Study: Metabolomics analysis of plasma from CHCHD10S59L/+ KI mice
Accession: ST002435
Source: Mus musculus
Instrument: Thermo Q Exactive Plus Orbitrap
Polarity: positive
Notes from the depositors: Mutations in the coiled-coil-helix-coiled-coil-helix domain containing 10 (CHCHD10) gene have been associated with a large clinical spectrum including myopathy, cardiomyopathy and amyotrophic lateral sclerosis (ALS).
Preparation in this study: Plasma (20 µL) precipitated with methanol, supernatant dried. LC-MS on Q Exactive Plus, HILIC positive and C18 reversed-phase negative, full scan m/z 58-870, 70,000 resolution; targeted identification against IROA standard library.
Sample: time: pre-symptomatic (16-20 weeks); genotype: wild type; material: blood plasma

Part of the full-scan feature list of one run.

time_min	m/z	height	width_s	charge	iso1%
1.39	100.113	1.4e6	3	-	-
1.39	724.535	1.3e6	3	2	82
1.39	175.112	1.3e6	4	-	-
1.39	247.206	1.3e6	2	-	-
1.39	413.302	1.3e6	3	-	-
1.39	283.075	1.0e6	3	-	-
1.39	630.132	9.4e5	2	3	163
1.39	113.097	9.0e5	3	-	-
1.39	379.260	8.2e5	3	-	-
1.39	628.501	8.0e5	3	-	-
1.39	322.250	7.8e5	2	-	-
1.39	385.307	7.7e5	2	-	-
1.39	615.959	7.5e5	2	-	-
1.39	411.323	7.1e5	2	-	-
1.39	356.254	6.2e5	2	-	-
1.39	703.510	6.2e5	2	-	-
1.39	369.313	5.6e5	3	-	-
1.39	240.196	5.0e5	3	-	-
1.39	255.207	4.3e5	3	-	-
1.40	717.526	2.0e6	3	2	76
1.40	590.428	2.0e6	2	1	45
1.40	666.492	1.9e6	2	2	92
1.40	775.570	1.8e6	3	-	-
1.40	600.469	1.7e6	2	-	-
1.40	337.250	1.7e6	2	-	-
1.40	245.191	1.6e6	2	-	-
1.40	768.560	1.5e6	2	-	-
1.40	264.233	1.4e6	2	-	-
1.40	364.286	1.2e6	2	-	-
1.40	570.459	1.2e6	2	-	-
1.40	161.096	1.1e6	3	-	-
1.40	542.738	1.1e6	2	-	-
1.40	182.118	1.0e6	5	-	-
1.40	244.155	1.0e6	7	-	-
1.40	526.433	1.0e6	2	-	-
1.40	681.496	9.9e5	3	2	80
1.40	571.754	9.0e5	3	3	105
1.40	762.053	9.0e5	3	-	-
1.40	467.349	8.7e5	3	-	-
1.40	537.731	8.5e5	2	-	-
1.40	702.519	8.3e5	3	-	-
1.40	782.576	8.2e5	3	2	111
1.40	584.475	8.1e5	3	-	-
1.40	579.428	8.0e5	2	-	-
1.40	610.449	7.9e5	3	3	127
1.40	557.079	7.6e5	2	-	-
1.40	363.265	7.1e5	4	-	-
1.40	329.244	7.1e5	1	-	-
1.40	425.339	7.0e5	3	-	-
1.40	652.476	6.8e5	3	2	59
1.40	304.192	6.4e5	2	-	-
1.40	227.180	5.9e5	2	-	-
1.40	207.139	5.7e5	1	-	-
1.40	178.123	5.6e5	5	-	-
1.40	175.076	5.5e5	2	-	-
1.40	296.223	4.9e5	4	-	-
1.40	133.065	4.8e5	2	-	-
1.40	544.295	4.7e5	2	-	-
1.40	826.603	4.3e5	2	-	-
1.40	640.135	4.3e5	1	-	-
1.40	659.484	1.9e6	2	-	-
1.40	746.548	1.8e6	3	1	47
1.40	637.471	1.7e6	3	-	-
1.40	753.556	1.5e6	3	2	90
1.40	710.518	1.3e6	3	2	76
1.40	797.582	1.3e6	3	2	98
1.40	790.574	1.2e6	2	2	61
1.40	601.441	1.2e6	3	-	-
1.40	805.091	1.1e6	3	2	62
1.40	357.276	1.1e6	3	-	-
1.40	228.124	9.6e5	2	-	-
1.40	361.248	9.2e5	3	-	-
1.40	615.121	8.8e5	3	3	147
1.40	614.485	8.3e5	2	-	-
1.40	157.102	7.7e5	5	-	-
1.40	591.102	7.1e5	3	-	-
1.40	338.281	6.4e5	6	-	-
1.40	581.098	6.3e5	3	-	-
1.40	261.186	6.3e5	3	-	-
1.40	672.527	6.3e5	3	-	-
1.40	658.512	5.0e5	2	-	-
1.40	534.428	4.9e5	2	-	-
1.41	324.238	1.4e6	4	-	-
1.41	608.449	1.2e6	3	2	106
1.41	242.076	9.7e5	1	-	-
1.41	278.212	8.8e5	4	-	-
1.41	586.433	8.7e5	3	-	-
1.41	371.255	8.2e5	4	-	-
1.41	561.751	6.3e5	3	-	-
1.41	174.149	5.0e5	2	-	-
1.41	223.053	9.1e5	3	-	-
1.41	159.970	7.8e5	17	-	-
1.41	110.097	6.7e5	6	-	-
1.41	248.202	1.9e6	3	1	20
1.41	250.217	1.3e6	2	-	-
1.41	233.191	8.2e5	2	-	-
1.41	249.186	5.8e5	2	-	-
1.41	277.200	5.5e5	3	-	-
1.41	199.145	4.0e5	3	-	-
1.42	127.076	1.4e6	6	-	-
1.42	79.055	7.7e5	9	-	-
1.42	335.232	7.7e5	2	-	-
1.42	150.128	6.0e5	11	-	-
1.42	644.496	5.0e5	4	-	-
1.42	277.181	1.6e6	3	-	-
1.42	258.186	1.3e6	3	-	-
1.42	336.229	7.7e5	2	-	-
1.42	231.175	7.5e5	3	-	-
1.42	287.165	5.0e5	2	-	-
1.42	260.202	3.4e5	2	-	-
1.42	181.989	3.0e5	9	-	-
1.43	397.271	2.0e6	4	-	-
1.43	349.190	1.2e6	5	-	-
1.43	193.144	9.3e5	6	-	-
1.43	185.118	7.5e5	6	-	-
1.43	317.063	6.7e5	4	-	-
1.43	145.106	4.3e5	4	-	-
1.43	284.288	3.6e5	3	-	-
1.43	506.397	3.3e5	3	-	-
1.43	95.050	2.9e5	10	-	-
1.43	305.176	2.8e5	3	-	-
1.43	165.983	2.6e5	2	-	-
1.43	203.148	2.5e5	6	-	-
1.43	227.176	1.2e6	4	-	-
1.43	138.092	4.0e5	7	-	-
1.43	215.180	3.4e5	2	-	-
1.43	314.243	3.0e5	5	-	-
1.43	72.938	2.8e5	4	-	-
1.43	289.181	2.4e5	1	-	-
1.44	400.154	1.3e6	3	1	24
1.44	223.989	8.1e5	19	-	-
1.44	281.223	8.0e5	3	-	-
1.44	180.990	2.8e5	6	-	-
1.44	117.074	2.7e5	3	-	-
1.44	479.369	7.3e5	3	-	-
1.44	398.275	5.0e5	5	-	-
1.44	377.185	4.0e5	10	-	-
1.44	147.052	3.6e5	5	-	-
1.44	518.358	2.8e5	3	-	-
1.44	201.103	2.6e5	5	-	-
1.44	264.197	2.4e5	2	-	-
1.45	186.113	1.8e6	8	-	-
1.45	151.076	1.3e6	3	-	-
1.45	146.060	9.1e5	7	-	-
1.45	238.063	6.7e5	2	-	-
1.45	169.086	5.5e5	6	-	-
1.45	237.170	4.2e5	4	-	-
1.45	233.186	3.8e5	3	-	-
1.45	188.071	2.9e5	5	-	-
1.45	150.092	2.9e5	16	-	-
1.45	369.287	6.7e5	6	-	-
1.45	139.076	1.6e6	7	-	-
1.45	67.055	1.3e6	1	-	-
1.45	69.070	4.1e5	3	-	-
1.45	381.238	2.8e5	5	-	-
1.45	274.181	2.5e5	5	-	-
1.45	282.207	2.4e5	5	-	-
1.46	74.061	8.5e5	62	-	-
1.46	144.982	7.1e5	12	-	-
1.46	109.065	3.8e5	12	-	-
1.46	72.082	3.3e5	17	-	-
1.46	219.175	3.1e5	1	-	-
1.47	299.234	1.4e6	11	1	20
1.47	292.191	1.0e6	11	-	-
1.47	275.165	4.2e5	11	-	-
1.47	113.060	4.0e5	7	-	-
1.47	130.025	3.9e5	5	-	-
1.47	108.089	3.5e5	10	-	-
1.47	329.006	2.8e5	3	-	-
1.48	131.050	7.6e5	4	-	-
1.48	247.108	6.7e5	5	-	-
1.48	403.234	2.4e5	2	-	-
1.48	310.202	1.3e6	11	-	-
1.48	310.222	1.2e6	5	-	-
1.48	67.055	1.1e6	12	-	-
1.48	315.192	5.9e5	7	-	-
1.48	206.082	3.2e5	1	-	-
1.49	208.097	7.6e5	6	-	-
1.49	85.065	3.9e5	10	-	-
1.49	315.265	3.4e5	11	-	-
1.49	373.290	3.0e5	5	-	-
1.50	343.260	1.7e6	11	-	-
1.50	144.110	9.7e5	8	-	-
1.50	365.185	5.4e5	8	-	-
1.50	233.093	5.3e5	4	-	-
1.50	171.117	2.5e5	5	-	-
1.50	105.034	1.5e6	4	-	-
1.50	180.066	1.2e6	3	-	-
1.50	339.249	6.7e5	2	-	-
1.50	265.165	4.7e5	3	-	-
1.50	130.066	3.8e5	5	-	-
1.50	69.071	3.7e5	8	-	-
1.50	287.147	2.6e5	3	-	-
1.50	174.113	1.6e6	8	1	10
1.50	192.048	1.4e6	7	-	-
1.50	142.087	8.0e5	13	-	-
1.50	360.227	5.7e5	6	-	-
1.50	252.079	3.7e5	3	-	-
1.51	151.076	1.3e6	6	-	-
1.51	125.060	4.3e5	6	-	-
